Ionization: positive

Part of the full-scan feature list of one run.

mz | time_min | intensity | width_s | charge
112.087 | 15.90 | 1.2e1 | 7 | -
554.571 | 15.91 | 5.0e1 | 14 | -
512.516 | 15.91 | 3.2e1 | 7 | -
182.192 | 15.91 | 1.8e1 | 4 | -
576.554 | 15.91 | 5.8e1 | 11 | 1
524.522 | 15.91 | 5.1e1 | 17 | -
634.627 | 15.91 | 5.0e1 | 12 | -
574.534 | 15.91 | 3.3e1 | 9 | -
560.526 | 15.91 | 3.0e1 | 3 | -
467.285 | 15.91 | 2.0e1 | 9 | -
702.686 | 15.91 | 2.0e1 | 3 | -
413.271 | 15.91 | 1.8e1 | 9 | -
514.537 | 15.91 | 1.6e1 | 3 | -
714.692 | 15.91 | 1.5e1 | 4 | -
395.227 | 15.91 | 1.3e1 | 5 | -
568.581 | 15.92 | 5.9e1 | 17 | -
184.989 | 15.92 | 5.9e1 | 21 | -
522.501 | 15.92 | 3.7e1 | 13 | -
146.985 | 15.92 | 3.3e1 | 7 | -
273.167 | 15.92 | 1.9e1 | 10 | -
453.790 | 15.92 | 1.8e1 | 4 | -
138.978 | 15.92 | 1.7e1 | 3 | -
566.559 | 15.93 | 6.1e1 | 5 | -
550.544 | 15.93 | 5.3e1 | 5 | -
602.567 | 15.93 | 4.5e1 | 6 | -
595.582 | 15.93 | 3.2e1 | 4 | -
617.581 | 15.93 | 2.7e1 | 15 | -
637.658 | 15.93 | 2.5e1 | 7 | -
103.962 | 15.93 | 2.5e1 | 3 | -
245.886 | 15.93 | 2.0e1 | 4 | -
679.699 | 15.93 | 2.0e1 | 5 | -
102.086 | 15.93 | 1.7e1 | 3 | -
100.957 | 15.93 | 1.3e1 | 3 | -
662.667 | 15.94 | 4.3e1 | 5 | -
562.541 | 15.94 | 3.9e1 | 5 | -
136.026 | 15.94 | 3.4e1 | 19 | -
523.520 | 15.94 | 2.5e1 | 7 | -
518.454 | 15.94 | 1.6e1 | 5 | -
570.473 | 15.94 | 1.5e1 | 5 | -
510.499 | 15.95 | 3.6e1 | 3 | -
534.503 | 15.95 | 2.6e1 | 7 | -
186.985 | 15.95 | 2.5e1 | 4 | -
644.616 | 15.96 | 3.5e1 | 8 | -
574.529 | 15.97 | 3.5e1 | 13 | -
565.558 | 15.97 | 3.4e1 | 16 | -
145.961 | 15.97 | 3.1e1 | 14 | -
541.550 | 15.97 | 2.3e1 | 6 | -
558.503 | 15.97 | 1.8e1 | 7 | -
485.295 | 15.97 | 1.4e1 | 6 | -
552.548 | 15.97 | 6.0e1 | 6 | -
632.616 | 15.97 | 4.7e1 | 8 | -
638.661 | 15.97 | 3.7e1 | 3 | -
534.513 | 15.97 | 3.0e1 | 5 | -
603.578 | 15.97 | 2.4e1 | 4 | -
507.466 | 15.97 | 1.4e1 | 4 | -
552.554 | 15.98 | 5.7e1 | 16 | -
623.626 | 15.98 | 3.0e1 | 9 | -
113.020 | 15.98 | 2.8e1 | 6 | -
559.505 | 15.98 | 2.3e1 | 5 | -
669.630 | 15.98 | 1.3e1 | 5 | -
608.620 | 15.99 | 5.8e1 | 6 | -
562.531 | 15.99 | 4.8e1 | 3 | -
646.627 | 15.99 | 3.9e1 | 10 | -
690.675 | 15.99 | 3.1e1 | 2 | -
663.658 | 15.99 | 2.7e1 | 4 | -
498.508 | 15.99 | 2.5e1 | 9 | -
525.526 | 15.99 | 2.2e1 | 4 | -
625.641 | 15.99 | 2.2e1 | 3 | -
684.637 | 15.99 | 1.9e1 | 7 | -
594.599 | 16.00 | 6.1e1 | 8 | -
609.615 | 16.00 | 2.7e1 | 4 | -
284.920 | 16.00 | 2.5e1 | 13 | -
670.625 | 16.00 | 2.4e1 | 3 | -
523.506 | 16.00 | 2.3e1 | 9 | -
511.503 | 16.00 | 2.1e1 | 3 | -
631.615 | 16.00 | 2.0e1 | 3 | -
686.658 | 16.00 | 2.0e1 | 5 | -
716.192 | 16.00 | 1.2e1 | 4 | -
732.733 | 16.00 | 1.1e1 | 5 | -
604.590 | 16.01 | 5.1e1 | 13 | -
508.493 | 16.01 | 2.5e1 | 6 | -
537.515 | 16.01 | 2.1e1 | 4 | -
339.346 | 16.01 | 1.7e1 | 6 | -
101.010 | 16.01 | 1.7e1 | 4 | -
499.519 | 16.01 | 1.4e1 | 5 | -
449.269 | 16.01 | 1.1e1 | 3 | -
568.579 | 16.02 | 5.2e1 | 4 | -
624.647 | 16.02 | 4.3e1 | 6 | -
294.289 | 16.02 | 4.1e1 | 6 | -
275.278 | 16.02 | 3.9e1 | 5 | -
688.674 | 16.02 | 3.0e1 | 6 | -
642.606 | 16.02 | 2.7e1 | 3 | -
103.960 | 16.02 | 2.3e1 | 9 | -
349.275 | 16.02 | 2.0e1 | 3 | -
601.553 | 16.02 | 1.9e1 | 4 | -
506.469 | 16.02 | 1.7e1 | 2 | -
222.151 | 16.02 | 5.8e1 | 5 | -
616.583 | 16.02 | 4.3e1 | 27 | -
662.656 | 16.02 | 3.7e1 | 6 | -
639.657 | 16.02 | 1.8e1 | 3 | -
504.456 | 16.02 | 1.7e1 | 7 | -
183.140 | 16.02 | 1.2e1 | 4 | -
664.677 | 16.03 | 3.5e1 | 5 | -
532.491 | 16.03 | 2.5e1 | 7 | -
659.617 | 16.03 | 2.3e1 | 5 | -
149.028 | 16.03 | 1.3e1 | 4 | -
646.637 | 16.04 | 5.1e1 | 5 | -
588.560 | 16.04 | 3.4e1 | 4 | -
146.982 | 16.04 | 3.4e1 | 6 | -
595.619 | 16.04 | 3.0e1 | 4 | -
591.565 | 16.04 | 2.9e1 | 9 | -
628.582 | 16.04 | 2.5e1 | 9 | -
666.676 | 16.04 | 2.5e1 | 4 | -
520.505 | 16.04 | 2.4e1 | 5 | -
406.328 | 16.04 | 2.4e1 | 5 | -
528.554 | 16.04 | 2.2e1 | 4 | -
311.699 | 16.04 | 2.1e1 | 5 | -
657.620 | 16.04 | 1.6e1 | 4 | -
538.539 | 16.05 | 5.5e1 | 4 | -
630.610 | 16.05 | 4.6e1 | 4 | -
637.644 | 16.05 | 3.2e1 | 6 | -
569.584 | 16.05 | 3.0e1 | 3 | -
651.678 | 16.05 | 2.5e1 | 4 | -
102.094 | 16.05 | 1.5e1 | 9 | -
672.650 | 16.06 | 3.0e1 | 7 | -
186.984 | 16.06 | 2.7e1 | 6 | -
603.570 | 16.06 | 2.7e1 | 3 | -
686.672 | 16.06 | 2.2e1 | 3 | -
622.629 | 16.07 | 5.8e1 | 18 | -
540.558 | 16.07 | 4.8e1 | 8 | 1
658.631 | 16.07 | 3.9e1 | 4 | -
579.569 | 16.07 | 3.9e1 | 21 | -
638.667 | 16.07 | 3.9e1 | 5 | -
498.498 | 16.07 | 3.3e1 | 3 | -
560.519 | 16.07 | 3.1e1 | 11 | -
665.671 | 16.07 | 2.6e1 | 6 | -
547.498 | 16.07 | 2.5e1 | 5 | -
652.667 | 16.08 | 3.6e1 | 3 | -
581.589 | 16.08 | 3.5e1 | 7 | -
600.547 | 16.08 | 3.0e1 | 3 | -
665.684 | 16.08 | 1.8e1 | 4 | -
142.991 | 16.08 | 1.3e1 | 7 | -
660.645 | 16.08 | 3.8e1 | 9 | -
577.551 | 16.08 | 3.0e1 | 6 | -
605.588 | 16.08 | 2.9e1 | 14 | -
508.281 | 16.08 | 2.3e1 | 5 | -
625.651 | 16.08 | 1.9e1 | 5 | -
587.543 | 16.08 | 1.5e1 | 4 | -
662.662 | 16.09 | 4.1e1 | 5 | -
546.501 | 16.09 | 2.8e1 | 5 | -
688.679 | 16.09 | 2.7e1 | 5 | -
556.573 | 16.09 | 2.2e1 | 8 | -
497.493 | 16.09 | 2.0e1 | 4 | -
596.614 | 16.10 | 4.9e1 | 22 | -
512.518 | 16.10 | 4.1e1 | 6 | -
686.655 | 16.10 | 2.4e1 | 3 | -
661.658 | 16.10 | 2.2e1 | 4 | -
704.719 | 16.10 | 2.2e1 | 6 | -
631.610 | 16.10 | 2.0e1 | 4 | -
101.012 | 16.10 | 1.1e1 | 6 | -
594.604 | 16.11 | 6.2e1 | 11 | -
632.615 | 16.11 | 5.4e1 | 9 | -
620.613 | 16.11 | 5.3e1 | 20 | -
182.194 | 16.11 | 2.1e1 | 12 | -
575.546 | 16.11 | 2.0e1 | 2 | -
567.572 | 16.12 | 3.5e1 | 14 | -
678.684 | 16.12 | 2.9e1 | 3 | -
634.633 | 16.13 | 5.5e1 | 19 | 1
554.560 | 16.13 | 5.3e1 | 6 | -
538.539 | 16.13 | 5.3e1 | 3 | -
647.619 | 16.13 | 2.0e1 | 4 | -
693.721 | 16.13 | 1.4e1 | 5 | -
564.553 | 16.13 | 5.8e1 | 16 | 1
243.890 | 16.13 | 3.7e1 | 5 | -
553.552 | 16.13 | 2.9e1 | 13 | -
597.626 | 16.13 | 1.9e1 | 10 | -
689.690 | 16.13 | 1.9e1 | 5 | -
494.461 | 16.13 | 1.4e1 | 3 | -
480.452 | 16.13 | 1.4e1 | 6 | -
504.456 | 16.13 | 1.2e1 | 4 | -
646.632 | 16.14 | 4.5e1 | 10 | -
524.521 | 16.14 | 4.3e1 | 14 | -
551.528 | 16.14 | 3.0e1 | 4 | -
406.340 | 16.14 | 2.8e1 | 14 | -
706.711 | 16.14 | 2.1e1 | 4 | -
637.665 | 16.14 | 2.0e1 | 2 | -
610.628 | 16.15 | 5.3e1 | 26 | -
648.648 | 16.15 | 4.5e1 | 8 | -
672.646 | 16.15 | 2.9e1 | 3 | -
523.504 | 16.15 | 2.4e1 | 10 | -
698.648 | 16.15 | 1.9e1 | 4 | -
112.087 | 16.15 | 1.7e1 | 7 | -
505.261 | 16.15 | 1.7e1 | 5 | -
585.523 | 16.15 | 1.4e1 | 5 | -
718.698 | 16.15 | 1.4e1 | 5 | -
510.509 | 16.16 | 3.3e1 | 7 | -
658.616 | 16.16 | 3.1e1 | 6 | -
136.025 | 16.16 | 3.0e1 | 5 | -
273.171 | 16.16 | 2.8e1 | 9 | -
691.686 | 16.16 | 2.2e1 | 6 | -
586.531 | 16.16 | 1.8e1 | 4 | -
284.912 | 16.16 | 1.7e1 | 5 | -
519.467 | 16.16 | 1.7e1 | 5 | -
290.213 | 16.17 | 6.3e1 | 4 | -
582.592 | 16.17 | 5.2e1 | 5 | -
602.564 | 16.17 | 5.0e1 | 15 | -
143.962 | 16.17 | 4.8e1 | 13 | -
268.230 | 16.17 | 4.7e1 | 3 | -
624.645 | 16.17 | 3.9e1 | 19 | -
690.693 | 16.17 | 3.1e1 | 5 | -
619.616 | 16.17 | 2.5e1 | 4 | -
358.316 | 16.17 | 2.3e1 | 4 | -
290.217 | 16.18 | 5.4e1 | 5 | -
644.613 | 16.18 | 3.5e1 | 11 | -
522.502 | 16.18 | 2.7e1 | 5 | -
673.645 | 16.18 | 1.8e1 | 4 | -
714.695 | 16.18 | 1.4e1 | 8 | -
590.565 | 16.18 | 4.7e1 | 6 | -
526.540 | 16.18 | 3.1e1 | 5 | -
663.673 | 16.18 | 2.7e1 | 4 | -
674.671 | 16.18 | 2.6e1 | 8 | -
254.253 | 16.18 | 2.4e1 | 4 | -
525.532 | 16.18 | 2.4e1 | 5 | -
670.636 | 16.18 | 1.5e1 | 8 | -
629.584 | 16.18 | 1.2e1 | 4 | -
580.586 | 16.19 | 6.4e1 | 8 | -
632.624 | 16.19 | 4.6e1 | 4 | -
630.593 | 16.19 | 3.4e1 | 9 | -
609.611 | 16.19 | 3.0e1 | 6 | -
570.586 | 16.19 | 2.9e1 | 5 | -
562.535 | 16.20 | 4.3e1 | 7 | -
698.671 | 16.20 | 1.6e1 | 4 | -
715.203 | 16.20 | 1.6e1 | 6 | -
554.571 | 16.21 | 5.0e1 | 9 | -
582.603 | 16.21 | 4.8e1 | 6 | -
625.642 | 16.21 | 2.1e1 | 4 | -
537.515 | 16.22 | 2.6e1 | 3 | -
586.547 | 16.22 | 2.3e1 | 4 | -
186.986 | 16.22 | 1.9e1 | 6 | -
663.656 | 16.22 | 1.9e1 | 7 | -
102.079 | 16.22 | 1.2e1 | 6 | -
141.966 | 16.23 | 2.0e1 | 4 | -
142.999 | 16.23 | 1.9e1 | 5 | -
482.479 | 16.23 | 1.2e1 | 3 | -
550.536 | 16.24 | 4.5e1 | 14 | -
638.655 | 16.24 | 3.3e1 | 4 | -
648.629 | 16.24 | 3.1e1 | 4 | -
598.622 | 16.24 | 2.4e1 | 8 | -
633.622 | 16.24 | 2.3e1 | 8 | -
573.527 | 16.24 | 1.6e1 | 5 | -
650.661 | 16.24 | 4.8e1 | 37 | -
534.508 | 16.24 | 2.8e1 | 4 | -
583.601 | 16.24 | 2.2e1 | 3 | -
506.475 | 16.24 | 1.7e1 | 8 | -
215.130 | 16.24 | 1.5e1 | 5 | -
580.578 | 16.25 | 6.2e1 | 3 | -
630.203 | 16.25 | 4.1e1 | 5 | -
607.603 | 16.25 | 3.7e1 | 8 | -
551.536 | 16.25 | 2.8e1 | 9 | -
113.018 | 16.25 | 1.8e1 | 4 | -
731.704 | 16.25 | 1.3e1 | 8 | -
497.490 | 16.25 | 1.2e1 | 4 | -
716.195 | 16.25 | 1.2e1 | 8 | -
646.622 | 16.26 | 4.1e1 | 8 | -
549.520 | 16.26 | 3.3e1 | 3 | -
577.545 | 16.26 | 3.3e1 | 4 | -
103.959 | 16.26 | 2.3e1 | 12 | -
514.528 | 16.26 | 1.6e1 | 6 | -
489.405 | 16.26 | 1.1e1 | 6 | -
608.616 | 16.27 | 6.2e1 | 17 | 1
636.644 | 16.27 | 5.3e1 | 15 | -
567.573 | 16.27 | 3.1e1 | 5 | -
556.595 | 16.27 | 2.0e1 | 5 | -
480.446 | 16.27 | 1.9e1 | 4 | -
613.643 | 16.27 | 1.6e1 | 4 | -
660.639 | 16.28 | 3.7e1 | 5 | -
565.551 | 16.28 | 3.1e1 | 14 | -
628.579 | 16.28 | 3.0e1 | 6 | -
666.687 | 16.28 | 2.9e1 | 4 | -
591.567 | 16.28 | 2.9e1 | 8 | -
603.567 | 16.28 | 2.4e1 | 6 | -
730.723 | 16.28 | 1.8e1 | 4 | -
124.091 | 16.28 | 1.3e1 | 5 | -
478.437 | 16.28 | 1.2e1 | 3 | -
568.579 | 16.29 | 5.3e1 | 23 | -
537.521 | 16.29 | 2.3e1 | 4 | -
677.677 | 16.29 | 2.0e1 | 10 | -
492.457 | 16.29 | 1.6e1 | 6 | -
520.502 | 16.29 | 1.5e1 | 4 | -
538.540 | 16.29 | 4.4e1 | 8 | -
648.649 | 16.29 | 4.3e1 | 9 | -
319.307 | 16.29 | 2.7e1 | 5 | -
572.511 | 16.29 | 2.3e1 | 14 | -
182.969 | 16.29 | 2.1e1 | 3 | -
656.613 | 16.29 | 2.0e1 | 3 | -
600.566 | 16.29 | 1.8e1 | 6 | -
587.535 | 16.29 | 1.6e1 | 3 | -
720.716 | 16.29 | 1.5e1 | 7 | -
674.661 | 16.30 | 2.9e1 | 5 | -
690.674 | 16.30 | 2.9e1 | 6 | -
654.680 | 16.30 | 1.8e1 | 4 | -
365.106 | 16.30 | 1.4e1 | 3 | -
486.506 | 16.30 | 1.2e1 | 9 | -
146.985 | 16.31 | 4.4e1 | 32 | -
662.658 | 16.31 | 3.9e1 | 8 | -
621.615 | 16.31 | 3.4e1 | 4 | -
651.653 | 16.31 | 2.7e1 | 4 | -
597.625 | 16.31 | 1.5e1 | 4 | -
487.383 | 16.31 | 1.3e1 | 3 | -
113.014 | 16.31 | 1.1e1 | 4 | -
496.491 | 16.32 | 2.5e1 | 3 | -
619.600 | 16.32 | 2.4e1 | 10 | -
642.598 | 16.32 | 2.3e1 | 9 | -
558.491 | 16.32 | 2.2e1 | 4 | -
539.536 | 16.32 | 2.2e1 | 4 | -
546.508 | 16.32 | 1.9e1 | 7 | -
599.530 | 16.32 | 1.8e1 | 4 | -
656.620 | 16.32 | 1.7e1 | 3 | -
102.095 | 16.32 | 1.6e1 | 4 | -
657.613 | 16.32 | 1.4e1 | 6 | -
536.520 | 16.33 | 3.9e1 | 7 | -
617.563 | 16.33 | 2.1e1 | 4 | -
721.605 | 16.33 | 1.5e1 | 5 | -
665.616 | 16.33 | 1.4e1 | 6 | -
634.639 | 16.34 | 5.2e1 | 6 | -
562.543 | 16.34 | 4.4e1 | 6 | -
217.110 | 16.34 | 2.2e1 | 3 | -
523.514 | 16.34 | 2.1e1 | 3 | -
531.491 | 16.34 | 1.5e1 | 5 | -
630.604 | 16.35 | 3.6e1 | 17 | -
136.025 | 16.35 | 3.4e1 | 26 | -
638.664 | 16.35 | 3.0e1 | 6 | -
577.552 | 16.35 | 2.7e1 | 3 | -
243.894 | 16.35 | 2.6e1 | 6 | -
413.277 | 16.35 | 2.0e1 | 5 | -
530.467 | 16.35 | 1.3e1 | 4 | -
339.355 | 16.35 | 1.3e1 | 4 | -
652.673 | 16.35 | 3.3e1 | 7 | -
591.578 | 16.35 | 2.6e1 | 7 | -
626.571 | 16.35 | 1.8e1 | 5 | -
466.423 | 16.35 | 1.5e1 | 4 | -
157.087 | 16.35 | 1.1e1 | 5 | -
662.671 | 16.36 | 3.3e1 | 3 | -
609.612 | 16.36 | 3.2e1 | 14 | -
680.694 | 16.36 | 3.0e1 | 5 | -
569.583 | 16.36 | 2.8e1 | 4 | -
534.500 | 16.36 | 2.6e1 | 4 | -
637.650 | 16.36 | 2.3e1 | 3 | -
586.536 | 16.36 | 2.2e1 | 9 | -
645.601 | 16.36 | 2.1e1 | 4 | -
693.719 | 16.36 | 1.5e1 | 4 | -
102.070 | 16.36 | 1.2e1 | 5 | -
391.300 | 16.36 | 1.1e1 | 5 | -
604.585 | 16.37 | 5.2e1 | 4 | -
540.552 | 16.37 | 3.8e1 | 10 | -
535.507 | 16.37 | 2.3e1 | 7 | -
608.620 | 16.38 | 5.0e1 | 4 | -
593.581 | 16.38 | 3.4e1 | 6 | -
597.600 | 16.38 | 2.7e1 | 6 | -
583.602 | 16.38 | 2.6e1 | 7 | -
573.518 | 16.38 | 1.8e1 | 5 | -
170.103 | 16.38 | 1.8e1 | 3 | -
527.529 | 16.38 | 1.7e1 | 6 | -
105.957 | 16.38 | 1.5e1 | 16 | -
673.671 | 16.38 | 1.5e1 | 5 | -
554.570 | 16.39 | 3.8e1 | 3 | -
690.688 | 16.39 | 3.1e1 | 8 | -
273.173 | 16.39 | 2.6e1 | 11 | -
598.533 | 16.39 | 1.9e1 | 3 | -
545.477 | 16.39 | 1.5e1 | 5 | -
557.474 | 16.39 | 1.3e1 | 4 | -
715.190 | 16.39 | 1.2e1 | 5 | -
147.937 | 16.39 | 1.2e1 | 4 | -
728.696 | 16.39 | 1.1e1 | 5 | -
552.555 | 16.40 | 4.7e1 | 9 | -
184.987 | 16.40 | 3.7e1 | 5 | -
646.629 | 16.40 | 3.6e1 | 8 | -
562.523 | 16.40 | 3.5e1 | 3 | -
525.520 | 16.40 | 2.3e1 | 9 | -
112.088 | 16.40 | 1.5e1 | 8 | -
707.713 | 16.40 | 1.5e1 | 4 | -
223.993 | 16.40 | 1.4e1 | 4 | -
590.571 | 16.40 | 4.6e1 | 4 | -
588.553 | 16.40 | 3.5e1 | 8 | -
721.377 | 16.40 | 2.8e1 | 3 | -
577.541 | 16.40 | 2.1e1 | 5 | -
518.466 | 16.40 | 1.5e1 | 6 | -
538.540 | 16.41 | 3.6e1 | 3 | -
602.554 | 16.41 | 3.3e1 | 5 | -
643.296 | 16.41 | 3.2e1 | 3 | -
520.489 | 16.41 | 2.0e1 | 7 | -
497.489 | 16.41 | 1.7e1 | 4 | -
182.196 | 16.42 | 2.8e1 | 21 | -
603.566 | 16.42 | 2.7e1 | 5 | -
688.688 | 16.42 | 2.1e1 | 5 | -
629.591 | 16.42 | 1.6e1 | 5 | -
533.477 | 16.42 | 1.6e1 | 8 | -
610.616 | 16.43 | 4.5e1 | 7 | -
604.576 | 16.43 | 4.1e1 | 4 | -
102.130 | 16.43 | 3.6e1 | 4 | -
